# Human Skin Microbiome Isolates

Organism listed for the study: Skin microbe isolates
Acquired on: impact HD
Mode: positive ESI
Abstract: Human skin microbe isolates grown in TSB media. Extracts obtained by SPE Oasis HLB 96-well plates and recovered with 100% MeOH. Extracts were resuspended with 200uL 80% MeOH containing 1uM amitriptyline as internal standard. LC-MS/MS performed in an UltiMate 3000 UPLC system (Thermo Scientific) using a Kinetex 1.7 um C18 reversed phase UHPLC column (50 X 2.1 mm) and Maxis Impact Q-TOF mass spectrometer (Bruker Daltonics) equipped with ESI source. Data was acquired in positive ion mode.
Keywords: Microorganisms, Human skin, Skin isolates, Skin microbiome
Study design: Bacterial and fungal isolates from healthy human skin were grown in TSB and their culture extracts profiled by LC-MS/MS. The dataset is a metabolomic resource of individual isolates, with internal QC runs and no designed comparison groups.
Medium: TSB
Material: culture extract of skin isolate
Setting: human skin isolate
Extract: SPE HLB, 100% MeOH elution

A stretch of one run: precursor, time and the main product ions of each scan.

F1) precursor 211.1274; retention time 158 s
8–33 %: [86.0690, 98.0339, 114.0668, 153.0452, 155.1340, 183.1307]
> 33 %: [70.0356, 138.1055, 154.0531, 211.1276]

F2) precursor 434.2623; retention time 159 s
8–33 %: [70.0359, 129.0794, 130.0271, 216.1182, 227.0875, 245.1181, 315.1924, 428.2802]
> 33 %: [147.0553, 244.1151]

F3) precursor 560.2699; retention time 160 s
≤ 8 %: [316.1551, 560.2688]
8–33 %: [70.0358, 120.0571, 141.0804, 217.1174, 246.1025, 392.1746]
> 33 %: [169.0777, 245.0993]

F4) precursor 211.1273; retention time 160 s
8–33 %: [72.0152, 98.0336, 153.0452, 166.1030, 183.1305]
> 33 %: [70.0359, 114.0668, 138.1056, 154.0532, 211.1275]

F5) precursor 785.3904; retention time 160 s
8–33 %: [201.0887, 342.1759, 369.1691, 521.2701, 597.2700, 711.3591]
> 33 %: [229.0855, 417.2108, 710.3565, 785.3898]

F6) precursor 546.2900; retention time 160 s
8–33 %: [70.0360, 127.0633, 129.0793, 136.0536, 143.0959, 155.0611, 171.0574, 234.1162]
> 33 %: [233.1136, 261.1102]

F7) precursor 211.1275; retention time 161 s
8–33 %: [72.0153, 98.0338, 153.0455, 166.1031]
> 33 %: [70.0359, 114.0671, 138.1057, 154.0530, 183.1308, 211.1271]

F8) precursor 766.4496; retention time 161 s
8–33 %: [169.1143, 197.1115, 268.1530, 465.2416, 564.3132, 635.3517, 764.4330]
> 33 %: [129.0794, 399.2535, 766.4485]

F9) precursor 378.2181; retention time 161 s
8–33 %: [70.0357, 127.0637, 129.0793, 147.0918, 252.1209]
> 33 %: [120.0571, 155.0611, 183.1308, 244.1515, 337.2142]

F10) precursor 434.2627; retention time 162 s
8–33 %: [70.0359, 84.0533, 120.0571, 176.0992, 226.1035, 244.1150, 264.1288]
> 33 %: [110.0466, 129.0793, 263.1259]

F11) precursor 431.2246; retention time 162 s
8–33 %: [84.0533, 141.0807, 169.0780, 226.1035]
> 33 %: [70.0358, 110.0467, 120.0570, 129.0794, 176.0995, 263.1259]

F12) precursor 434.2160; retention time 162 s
8–33 %: [70.0359, 84.0531, 120.0573, 176.0996, 226.1035, 251.1369, 264.1291]
> 33 %: [110.0466, 129.0795, 263.1259]
